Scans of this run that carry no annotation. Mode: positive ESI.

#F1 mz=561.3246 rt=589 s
(561.323,100), (559.378,98), (559.520,47), (124.086,13), (559.431,12), (457.278,11), (543.295,11), (282.279,10), (433.255,9), (519.007,9), (391.015,9), (151.095,9), (515.309,9), (177.107,8), (558.401,8), (324.889,7), (395.003,7), (190.901,7)

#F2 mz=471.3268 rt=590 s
(471.331,100), (89.058,11), (146.977,10), (353.264,10), (469.426,8), (195.125,8), (187.038,8), (371.161,6), (433.432,6), (136.119,5), (355.267,5), (427.267,5)

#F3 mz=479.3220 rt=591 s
(479.324,100), (98.984,9), (477.308,7), (432.360,6), (243.954,6), (89.061,5), (147.009,5), (124.938,5), (254.054,5), (169.038,4), (436.381,4), (114.117,4), (177.105,4), (133.081,4), (242.281,3), (372.118,3), (435.343,3), (477.435,3)

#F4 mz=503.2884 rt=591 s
(501.383,100), (501.330,67), (501.232,52), (457.280,46), (501.716,44), (218.899,39), (287.160,33), (389.135,33), (90.975,31), (498.079,29), (499.207,29), (438.198,28), (246.222,27), (458.287,27), (371.031,26), (103.947,25), (396.005,22)

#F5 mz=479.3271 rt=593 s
(479.327,100), (98.983,19), (311.130,13), (124.936,13), (116.994,6), (459.459,6), (90.974,5), (148.052,5), (419.241,5), (89.056,4), (312.140,4), (408.915,4), (357.041,4), (398.160,3)

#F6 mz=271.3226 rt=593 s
(171.003,100), (124.085,62), (104.020,43), (148.936,41), (146.030,38), (197.159,38), (172.084,34), (216.130,34)

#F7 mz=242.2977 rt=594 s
(85.101,100), (203.099,21), (225.082,21), (107.965,17)

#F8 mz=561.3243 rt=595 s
(559.380,100), (561.323,98), (559.518,45), (516.315,14), (226.954,14), (310.308,11), (457.279,10), (473.255,9), (559.613,9), (282.276,8), (558.564,8), (124.085,8), (311.312,8), (197.157,7), (390.997,7), (558.525,7), (489.248,7), (87.042,6)

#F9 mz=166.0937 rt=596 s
(124.087,100), (166.098,92), (125.075,14), (83.063,8), (148.086,7), (123.097,4), (151.057,4), (123.075,4), (80.934,3), (84.046,3)

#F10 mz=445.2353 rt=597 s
(445.242,100), (443.297,45), (443.331,34), (254.050,13), (337.229,12), (151.017,10), (342.171,8), (443.109,8), (282.330,7), (168.996,7), (443.391,7), (399.228,7), (306.253,6), (312.125,6), (400.254,6), (295.062,6), (140.048,6), (181.001,6)

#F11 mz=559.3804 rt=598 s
(559.380,100), (226.962,16), (557.434,13), (283.259,11), (556.432,11), (164.921,9), (499.386,9), (335.293,8), (158.960,8), (412.273,8), (107.967,8), (129.050,8), (125.082,7), (321.334,7), (90.978,7), (218.923,7), (126.061,7), (213.006,6)

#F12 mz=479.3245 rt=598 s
(479.324,100), (311.137,13), (431.355,10), (284.936,8), (477.342,7), (377.169,7), (267.179,6), (245.039,6), (176.074,5), (421.160,5), (245.933,5), (163.997,4), (476.282,4), (354.988,4), (240.264,3), (243.942,3), (358.248,3), (309.049,3)

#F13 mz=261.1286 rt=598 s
(261.130,100), (175.108,9), (143.086,7), (173.106,6)

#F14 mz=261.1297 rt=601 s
(261.129,100), (107.965,9), (201.069,9), (205.108,7), (204.072,7), (220.163,5)

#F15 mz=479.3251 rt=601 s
(479.323,100), (124.940,12), (168.039,9), (406.773,9), (476.424,8), (420.278,8), (214.089,7), (90.978,7), (311.130,7), (329.002,7), (172.980,6), (305.130,6), (276.939,6), (343.214,6), (98.985,5), (421.231,5)

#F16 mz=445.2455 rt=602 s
(445.242,100), (443.298,47), (443.335,34), (200.205,10), (341.831,9), (152.005,9), (175.037,9), (198.019,9), (379.012,8), (227.124,7), (443.055,7), (399.231,6), (300.047,5), (226.944,5), (285.130,5), (308.991,5), (243.950,5)

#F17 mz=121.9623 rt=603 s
(121.966,100), (80.048,2), (120.101,2)

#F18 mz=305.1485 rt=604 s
(212.240,100), (91.053,62), (303.147,62), (170.033,54), (169.025,51), (202.124,46), (199.166,41), (168.032,34), (303.176,34), (145.943,29), (187.069,25), (199.056,25)

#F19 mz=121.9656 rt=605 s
(121.965,100), (122.099,7), (122.077,6), (121.079,6)

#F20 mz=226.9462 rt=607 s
(90.976,100), (158.964,32), (81.067,12), (185.194,6), (91.979,6), (111.116,6), (212.128,6), (184.202,6), (156.986,5), (87.976,4), (209.102,4)

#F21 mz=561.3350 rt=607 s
(559.381,100), (559.512,30), (515.316,21), (559.556,16), (559.327,14), (226.953,13), (558.485,10), (282.275,9), (260.006,8), (458.307,8), (87.040,8), (516.949,8), (390.969,7), (558.447,7), (161.021,7), (537.020,7), (559.232,7), (227.199,6)

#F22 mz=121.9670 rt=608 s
(121.965,100), (122.096,10), (122.069,3)

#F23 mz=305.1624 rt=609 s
(305.158,100), (91.052,7), (170.964,5), (152.006,5), (80.946,4), (237.074,4), (303.138,4), (190.018,4), (151.013,4), (215.003,4), (170.028,3), (257.110,3), (263.088,3)

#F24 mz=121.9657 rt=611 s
(121.966,100), (90.934,2), (82.065,2), (107.058,1)

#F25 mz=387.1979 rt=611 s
(387.198,100), (353.365,9), (318.990,8), (344.990,8), (385.246,8), (95.086,7), (385.218,7), (341.194,7), (82.951,6), (216.921,6), (168.073,5), (291.031,5), (385.358,5), (148.981,5)

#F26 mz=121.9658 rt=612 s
(121.966,100), (80.047,1)

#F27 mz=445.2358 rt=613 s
(445.239,100), (443.331,36), (443.298,32), (140.068,14), (399.234,13), (400.239,8), (163.040,7), (211.100,6), (147.011,6), (300.121,6), (161.018,5), (226.964,5), (385.037,5), (442.008,5), (253.108,5), (443.213,5), (343.202,5), (274.867,4)

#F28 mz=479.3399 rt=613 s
(98.984,100), (436.365,41), (437.988,37), (311.139,32), (89.060,29), (260.854,29), (283.179,29), (262.228,28), (351.027,28), (82.947,27), (368.994,27), (475.142,27), (295.071,26), (411.205,26), (240.970,24), (477.429,24), (244.932,23), (299.199,23)

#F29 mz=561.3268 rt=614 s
(561.322,100), (559.379,89), (559.502,23), (515.332,11), (234.146,10), (255.112,10), (272.700,10), (502.271,9), (79.052,9), (241.192,8), (310.309,8), (540.534,8), (202.975,7), (299.140,7), (346.050,7), (399.230,7), (543.008,7), (297.095,7)

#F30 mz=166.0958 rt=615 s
(166.098,100), (124.087,49), (84.045,8), (83.060,7), (150.067,7), (148.088,6), (150.091,5), (125.108,4), (126.016,4), (149.092,4)

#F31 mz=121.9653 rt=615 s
(121.965,100), (122.096,16), (122.065,4), (121.079,2)

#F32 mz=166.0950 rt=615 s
(166.098,100), (124.087,76), (83.059,10), (125.079,8), (148.090,7), (150.191,4), (147.091,4), (149.081,3), (84.045,3)

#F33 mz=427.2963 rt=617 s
(90.975,100), (87.980,55), (222.974,45), (301.211,39), (288.957,36), (80.947,34), (226.957,34), (122.978,32), (158.967,32), (190.971,32), (222.956,30), (289.129,30), (350.299,30), (131.061,29), (162.100,29), (387.051,28), (413.225,28), (425.449,28)

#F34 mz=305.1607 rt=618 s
(305.157,100), (212.237,25), (190.021,16), (91.053,12), (213.247,10), (168.041,9), (303.150,9), (92.054,6), (259.044,6), (171.006,6), (104.008,5), (167.982,5), (245.096,5), (236.996,4)

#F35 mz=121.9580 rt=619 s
(98.953,100), (108.948,96)

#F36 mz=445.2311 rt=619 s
(445.235,100), (443.336,55), (443.299,24), (442.393,12), (375.126,11), (328.700,10), (243.933,9), (212.059,6), (246.040,6), (341.191,6), (427.365,6), (223.949,6), (267.912,5), (295.187,5), (400.240,5), (118.969,5), (165.088,5), (353.230,5)

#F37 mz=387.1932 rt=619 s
(387.199,100), (385.253,21), (385.295,18), (385.149,9), (276.844,9), (341.189,8), (216.984,6), (184.887,5), (80.947,5), (289.033,5), (339.347,5), (368.250,4), (233.029,4), (322.958,4), (324.327,4), (154.185,4), (220.925,4), (342.689,4)

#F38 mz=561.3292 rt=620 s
(559.377,100), (561.331,67), (559.515,44), (479.315,8), (177.163,7), (90.977,7), (433.218,7), (227.980,6), (344.886,6), (200.037,6), (143.105,6), (558.369,6), (515.315,5), (255.120,5), (281.248,5), (559.781,5), (397.019,5), (243.789,4)

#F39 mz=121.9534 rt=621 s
(100.962,100), (103.958,75), (82.063,69), (117.055,67)

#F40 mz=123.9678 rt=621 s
(82.937,100), (83.059,95), (84.042,78)

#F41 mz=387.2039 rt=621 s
(387.199,100), (385.294,29), (371.242,16), (385.259,14), (192.124,10), (122.074,10), (368.411,9), (109.071,8), (188.952,8)

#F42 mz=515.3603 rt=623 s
(515.356,100), (450.212,9), (323.273,8), (370.008,6), (348.981,6), (471.327,6), (98.984,5), (276.946,5), (330.038,5), (311.139,5), (327.210,5), (513.259,5), (366.213,4), (385.223,4), (420.896,4)

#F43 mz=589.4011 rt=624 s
(589.407,100), (587.551,87), (587.427,18), (214.155,13), (499.464,12), (479.312,12), (286.193,11), (550.985,11), (135.098,10), (547.001,9), (576.632,9), (585.903,9), (586.963,9), (231.143,9), (459.233,9), (586.407,9), (115.110,9), (192.898,9)

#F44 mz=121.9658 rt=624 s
(121.966,100), (81.942,3), (103.956,2)

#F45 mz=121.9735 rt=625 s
(82.940,100)

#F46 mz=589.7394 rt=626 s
(587.551,100), (589.741,78), (587.406,14), (347.267,10), (267.182,10), (272.192,10), (344.104,9), (586.520,9), (319.222,8), (331.005,8), (170.024,8), (533.325,8), (184.891,8), (173.153,7), (541.529,7), (90.992,7), (276.040,7), (370.755,7)

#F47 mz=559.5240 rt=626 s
(559.524,100), (457.276,12), (308.217,8), (457.369,6), (212.102,6), (327.091,5), (515.342,5), (557.337,5), (557.516,5), (516.292,5), (390.087,5), (311.280,4), (371.234,4), (237.004,4), (553.942,4)

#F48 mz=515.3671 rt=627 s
(512.502,100), (263.995,92), (469.308,84), (132.988,66), (507.175,62), (512.297,60), (233.028,58), (158.964,56), (465.213,54), (179.055,50), (283.265,48), (284.260,48), (471.316,46), (184.888,44), (360.324,44), (190.018,42), (182.899,36), (240.275,36)

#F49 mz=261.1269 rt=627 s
(104.012,100), (218.166,77), (138.102,69), (190.960,49)

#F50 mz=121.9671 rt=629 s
(121.967,100), (82.064,3), (104.960,2), (80.936,1)

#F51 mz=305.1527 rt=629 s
(305.157,100), (190.019,26), (212.237,11), (91.051,9), (135.003,8), (155.958,8), (151.010,8), (169.037,8), (104.006,7), (170.029,7), (212.214,7), (87.975,7), (113.061,6), (303.138,6)

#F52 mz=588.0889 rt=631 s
(247.172,100), (189.139,65), (588.080,64), (173.154,56), (81.086,52), (243.173,52), (331.238,50), (156.949,47), (539.886,47), (159.008,45), (269.099,45), (453.058,45), (479.335,42), (565.384,42), (81.100,39), (234.115,36), (174.094,35), (301.010,35)

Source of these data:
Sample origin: Homo sapiens
Mass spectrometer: maXis impact HD
Preparation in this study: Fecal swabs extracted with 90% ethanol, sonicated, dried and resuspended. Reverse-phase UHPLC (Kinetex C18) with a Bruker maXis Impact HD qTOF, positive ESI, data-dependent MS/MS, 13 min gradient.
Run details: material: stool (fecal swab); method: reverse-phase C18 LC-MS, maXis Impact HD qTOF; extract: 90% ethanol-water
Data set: American Gut Phase 1 - Metabolomics
